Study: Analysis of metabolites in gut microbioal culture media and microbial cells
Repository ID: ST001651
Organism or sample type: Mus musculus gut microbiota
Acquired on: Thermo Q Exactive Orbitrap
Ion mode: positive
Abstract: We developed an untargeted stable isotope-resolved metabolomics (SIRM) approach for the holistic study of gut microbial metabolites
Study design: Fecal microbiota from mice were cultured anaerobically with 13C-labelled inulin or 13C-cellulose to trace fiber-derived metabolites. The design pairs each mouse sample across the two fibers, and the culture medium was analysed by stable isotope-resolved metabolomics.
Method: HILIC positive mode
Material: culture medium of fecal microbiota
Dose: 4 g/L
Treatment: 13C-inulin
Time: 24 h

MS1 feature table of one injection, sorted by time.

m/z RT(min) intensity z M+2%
421.317 2.14 2.9e6 1 -
693.587 2.14 2.6e6 1 50
204.105 2.14 2.5e6 - -
705.596 2.14 2.3e6 - -
365.331 2.14 2.3e6 - -
677.564 2.14 2.0e6 1 -
706.599 2.14 1.8e6 - -
355.263 2.14 1.8e6 - -
311.271 2.14 1.7e6 - -
449.348 2.14 1.7e6 - -
445.367 2.14 1.6e6 - -
701.582 2.14 1.6e6 - -
524.343 2.14 1.3e6 - -
160.169 2.14 1.2e6 - -
348.274 2.14 1.2e6 - -
396.331 2.14 1.2e6 - -
399.250 2.14 1.2e6 - -
370.233 2.14 1.2e6 - -
682.550 2.14 1.1e6 - -
582.616 2.14 1.1e6 - -
363.315 2.14 1.1e6 - -
379.171 2.14 9.7e5 - -
440.357 2.14 9.6e5 - -
149.132 2.14 9.3e5 - -
293.260 2.14 9.2e5 - -
700.579 2.14 9.2e5 - -
699.576 2.14 9.0e5 - -
329.282 2.14 8.7e5 - -
224.062 2.14 8.7e5 - -
411.259 2.14 8.1e5 - -
369.195 2.14 8.1e5 - -
154.086 2.17 5.1e6 - -
365.181 2.17 3.7e6 - -
510.328 2.17 3.2e6 1 -
236.128 2.17 3.2e6 - -
433.185 2.17 3.1e6 - -
375.289 2.17 3.0e6 1 -
364.318 2.17 2.9e6 - -
206.157 2.17 2.9e6 - -
279.170 2.17 2.2e6 - -
273.180 2.17 2.0e6 - -
238.134 2.17 1.9e6 - -
234.116 2.17 1.9e6 - -
126.091 2.17 1.8e6 - -
387.191 2.17 1.8e6 - -
236.195 2.17 1.6e6 - -
234.188 2.17 1.6e6 - -
785.590 2.17 1.6e6 1 -
308.279 2.17 1.5e6 - -
275.187 2.17 1.5e6 - -
247.107 2.17 1.5e6 - -
416.158 2.17 1.3e6 - -
468.281 2.17 1.2e6 - -
239.139 2.17 1.2e6 - -
401.176 2.17 1.2e6 - -
352.305 2.17 1.2e6 - -
315.195 2.17 1.1e6 - -
232.182 2.17 1.1e6 - -
584.623 2.17 1.1e6 1 -
535.323 2.17 1.1e6 - -
442.336 2.17 1.0e6 - -
491.285 2.17 1.0e6 - -
427.356 2.17 9.9e5 - -
331.284 2.17 9.5e5 - -
309.206 2.17 9.5e5 - -
299.160 2.17 8.9e5 - -
267.171 2.17 8.8e5 - -
432.181 2.17 8.7e5 - -
540.338 2.17 8.6e5 - -
235.192 2.17 8.4e5 - -
202.144 2.19 5.0e6 - -
266.088 2.19 4.2e6 - -
222.098 2.19 3.5e6 - -
224.104 2.19 3.4e6 - -
245.186 2.19 3.1e6 - -
220.091 2.19 2.3e6 - -
204.150 2.19 2.2e6 - -
285.144 2.19 2.1e6 - -
356.217 2.19 2.0e6 - -
160.079 2.19 1.3e6 - -
291.253 2.19 1.3e6 - -
466.265 2.19 1.2e6 - -
325.115 2.19 1.2e6 - -
342.238 2.19 1.2e6 - -
414.142 2.19 9.9e5 - -
491.231 2.19 9.3e5 - -
268.094 2.19 9.2e5 - -
244.191 2.19 8.4e5 - -
384.295 2.19 8.2e5 - -
307.201 2.22 5.2e6 - -
240.141 2.22 2.5e6 1 -
310.118 2.22 2.2e6 - -
439.291 2.22 1.5e6 - -
494.293 2.22 1.4e6 - -
309.227 2.22 1.4e6 - -
223.101 2.22 1.3e6 - -
413.276 2.22 1.3e6 - -
342.202 2.22 1.3e6 - -
118.065 2.22 1.2e6 - -
356.181 2.22 1.0e6 - -
140.071 2.22 1.0e6 - -
221.094 2.22 9.8e5 - -
558.339 2.22 8.4e5 - -
180.102 2.24 8.3e6 1 -
177.055 2.24 8.2e6 - -
165.091 2.24 6.7e6 - -
267.122 2.24 4.4e6 - -
279.159 2.24 4.2e6 - -
256.085 2.24 3.9e6 - -
429.372 2.24 3.8e6 1 -
123.081 2.24 3.6e6 - -
223.096 2.24 3.3e6 - -
243.183 2.24 3.3e6 2 -
254.079 2.24 3.2e6 - -
105.070 2.24 3.0e6 - -
109.101 2.24 2.8e6 - -
429.271 2.24 2.8e6 - -
224.128 2.24 2.5e6 - -
283.117 2.24 2.5e6 - -
354.202 2.24 2.4e6 - -
121.065 2.24 2.4e6 - -
224.113 2.24 2.3e6 - -
220.100 2.24 2.3e6 - -
247.226 2.24 2.1e6 - -
237.185 2.24 2.1e6 - -
211.133 2.24 1.9e6 - -
119.049 2.24 1.8e6 - -
425.239 2.24 1.8e6 - -
222.112 2.24 1.8e6 - -
220.173 2.24 1.8e6 - -
205.086 2.24 1.7e6 - -
222.107 2.24 1.7e6 - -
123.117 2.24 1.7e6 - -
454.323 2.24 1.7e6 - -
121.101 2.24 1.6e6 - -
152.071 2.24 1.6e6 - -
431.287 2.24 1.6e6 - -
195.138 2.24 1.6e6 - -
125.096 2.24 1.5e6 - -
148.070 2.24 1.5e6 - -
223.169 2.24 1.4e6 - -
446.374 2.24 1.4e6 - -
259.165 2.24 1.4e6 - -
403.175 2.24 1.4e6 - -
222.179 2.24 1.4e6 - -
150.058 2.24 1.4e6 - -
169.086 2.24 1.3e6 - -
167.107 2.24 1.3e6 - -
303.170 2.24 1.3e6 - -
200.128 2.24 1.3e6 - -
218.166 2.24 1.3e6 - -
175.075 2.24 1.2e6 - -
153.091 2.24 1.2e6 - -
431.352 2.24 1.1e6 - -
143.107 2.24 1.1e6 - -
289.139 2.24 1.1e6 - -
253.180 2.24 1.1e6 - -
181.122 2.24 1.1e6 - -
324.191 2.24 1.1e6 - -
420.201 2.24 1.1e6 - -
289.175 2.24 1.0e6 - -
251.164 2.24 1.0e6 - -
213.148 2.24 1.0e6 - -
151.075 2.24 9.9e5 - -
139.112 2.24 9.2e5 - -
300.180 2.24 9.2e5 - -
235.169 2.24 9.2e5 - -
137.096 2.24 9.0e5 - -
197.117 2.24 8.8e5 - -
230.175 2.24 8.7e5 - -
193.122 2.24 8.7e5 - -
141.091 2.24 8.6e5 - -
207.160 2.24 8.5e5 - -
219.195 2.24 8.4e5 - -
194.103 2.24 8.3e5 - -
225.148 2.24 8.2e5 - -
147.117 2.24 8.2e5 - -
191.179 2.24 8.2e5 - -
259.128 2.24 8.2e5 - -
237.112 2.24 8.2e5 - -
328.223 2.26 6.8e6 1 -
291.170 2.26 5.2e6 - -
119.086 2.26 3.4e6 - -
635.338 2.26 3.3e6 - -
190.135 2.26 3.1e6 - -
166.086 2.26 2.9e6 - -
453.320 2.26 2.8e6 - -
397.182 2.26 2.7e6 - -
455.327 2.26 2.7e6 - -
496.276 2.26 2.6e6 - -
135.080 2.26 2.5e6 - -
293.185 2.26 2.3e6 - -
607.380 2.26 2.2e6 - -
287.150 2.26 2.1e6 - -
252.072 2.26 2.1e6 - -
322.176 2.26 1.8e6 - -
457.333 2.26 1.6e6 - -
456.330 2.26 1.6e6 - -
150.077 2.26 1.5e6 - -
191.138 2.26 1.5e6 - -
